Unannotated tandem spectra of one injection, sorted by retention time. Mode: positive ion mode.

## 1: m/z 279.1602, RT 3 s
top: [149.023]
high: [167.034, 219.103, 191.106, 279.161, 193.922, 205.086, 148.880, 173.984]
mid: [126.968, 139.895]

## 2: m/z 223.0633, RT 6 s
top: [223.062]
high: [163.074]
mid: [177.053, 77.003, 177.090, 205.086, 207.031, 195.117, 210.828]

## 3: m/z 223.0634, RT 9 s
top: [223.061]
high: [205.085, 163.037, 163.074, 177.090]
mid: [177.054, 152.899, 191.831, 162.944, 196.016, 137.058, 100.927, 149.095, 99.913, 148.091, 61.897, 80.947]

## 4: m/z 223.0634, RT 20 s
top: [223.062]
mid: [177.091, 163.075, 205.086, 195.116, 128.998, 145.894, 198.865, 77.009, 82.023]

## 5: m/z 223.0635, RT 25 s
top: [223.061]
mid: [181.049, 205.048, 163.074, 115.841, 101.927, 163.038, 151.075, 170.950, 116.096, 58.896, 89.907, 167.106]

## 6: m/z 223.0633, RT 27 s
top: [223.062]
high: [163.074, 177.090]
mid: [220.108, 80.941, 107.874, 93.036, 149.095, 205.047, 144.844]

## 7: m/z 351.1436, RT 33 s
top: [90.976]
high: [250.939, 300.915]
mid: [232.928, 220.935]
low: [233.857, 278.156, 254.145, 333.136]

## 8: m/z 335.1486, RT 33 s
top: [90.976]
high: [198.956, 335.153]
mid: [220.934, 234.960, 243.101, 289.144, 284.943, 238.946, 250.940, 130.021, 291.188, 169.101, 99.880]

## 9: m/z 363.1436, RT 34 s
top: [90.976, 158.964]
mid: [363.144, 226.951]

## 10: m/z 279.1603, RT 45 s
top: [149.023]
high: [279.161, 219.101, 261.112]
mid: [189.199, 228.742, 201.090, 219.136, 233.115, 154.853, 144.919, 174.169, 209.006, 152.054, 232.858, 179.127, 59.972, 64.094]

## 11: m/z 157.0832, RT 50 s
top: [157.083]
mid: [97.028, 129.069, 142.077]
low: [139.075, 111.080, 151.960, 133.949, 139.038, 144.966, 100.984, 54.026, 126.955, 70.942, 119.017, 52.018, 76.089]

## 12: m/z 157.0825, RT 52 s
top: [157.083]
mid: [142.077, 144.965]
low: [133.974, 126.955, 133.949, 115.963, 97.064, 111.080, 99.023, 88.989, 137.112, 52.071]

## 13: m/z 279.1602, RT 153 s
top: [149.023]
high: [279.160, 261.149, 55.921, 144.818, 79.966, 240.055, 66.081, 267.306, 72.093, 65.919]
mid: [237.932, 56.909, 61.926]

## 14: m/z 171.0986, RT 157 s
top: [171.098]
low: [89.071, 147.969, 143.085, 73.945, 93.952, 103.939, 156.092, 106.883, 64.967]

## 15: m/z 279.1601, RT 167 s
top: [149.023]
high: [219.056, 279.157, 64.056, 211.215, 219.100, 227.802, 149.898, 120.102, 190.976, 76.933, 120.839, 56.937, 58.984]
mid: [69.093, 259.284, 59.923]

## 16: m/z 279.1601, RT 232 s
top: [149.023, 279.157]
high: [219.058, 112.851, 105.961, 88.902, 64.887, 108.941, 83.062]

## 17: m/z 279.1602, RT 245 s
top: [149.022]
high: [279.160, 265.249, 219.099, 274.283, 161.953, 129.117, 98.119]

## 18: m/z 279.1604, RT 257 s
top: [149.023]
high: [279.158, 219.059, 112.984, 50.078, 256.849, 169.822]
mid: [101.947, 125.878, 92.858]

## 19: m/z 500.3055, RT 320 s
top: [201.111]
high: [245.137, 289.163]
mid: [89.059, 185.020, 205.190, 416.011, 415.961, 394.792, 127.046, 227.127, 145.825, 177.185, 193.225, 194.226]

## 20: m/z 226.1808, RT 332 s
top: [226.179]
high: [180.174, 200.949]
mid: [163.147, 198.185, 67.065]

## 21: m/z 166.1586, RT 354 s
top: [166.158]
high: [142.966]
mid: [141.047]
low: [163.053, 156.956, 131.909, 160.837, 108.013, 72.930]

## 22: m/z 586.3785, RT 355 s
top: [215.128]
high: [259.153, 303.180]
mid: [133.084, 319.286, 149.989, 89.059, 550.336, 382.276, 294.903, 119.025, 61.009, 170.788, 84.016, 65.049, 50.926]

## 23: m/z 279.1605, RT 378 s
top: [149.023, 279.159]
high: [217.849, 194.826, 217.106, 190.147, 126.121, 223.179, 185.940, 56.075, 173.859, 150.992, 82.912, 169.021, 118.889, 187.811]

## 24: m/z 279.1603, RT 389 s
top: [149.023]
high: [82.933, 140.178, 238.941, 232.779, 87.963, 273.000, 134.052, 85.097, 165.965, 65.085, 82.955]

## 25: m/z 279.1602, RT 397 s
top: [149.022]
high: [127.160, 114.958, 87.994, 182.020, 192.184, 75.894, 73.089, 69.082]

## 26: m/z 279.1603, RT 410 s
top: [149.023, 279.158]
high: [261.148, 219.100, 269.836, 170.083, 104.018, 224.802, 69.077, 101.957]
mid: [53.977, 56.014, 52.994, 60.960]

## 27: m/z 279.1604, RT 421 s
top: [279.158, 149.024]
high: [165.089, 108.009, 107.861, 204.042, 239.035, 95.966, 76.038, 61.900, 93.107, 61.933]

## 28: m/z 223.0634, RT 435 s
top: [223.063]
high: [140.853, 116.897, 157.888, 127.142, 172.216, 125.850]

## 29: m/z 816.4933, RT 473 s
top: [215.127]
high: [259.151]
mid: [229.144, 197.116, 199.131, 303.179, 201.112, 722.634, 241.141, 95.923, 110.018, 663.227, 57.948, 179.218, 50.048, 370.808, 642.756, 212.992]

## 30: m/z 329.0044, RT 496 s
top: [98.983]
high: [174.991]
mid: [116.995, 80.933, 308.920, 140.011, 128.061, 239.819, 148.148]
low: [84.055, 150.067, 232.085, 274.280, 101.020]

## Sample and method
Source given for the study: environmental samples
Acquired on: Q Exactive
Study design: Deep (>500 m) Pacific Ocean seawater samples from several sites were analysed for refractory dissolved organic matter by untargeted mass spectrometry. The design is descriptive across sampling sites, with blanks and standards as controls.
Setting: GOSHIP cruise, Pacific, deep water (>500 m)
Material: deep seawater dissolved organic matter
Study: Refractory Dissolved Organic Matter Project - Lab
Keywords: dissolved organic matter
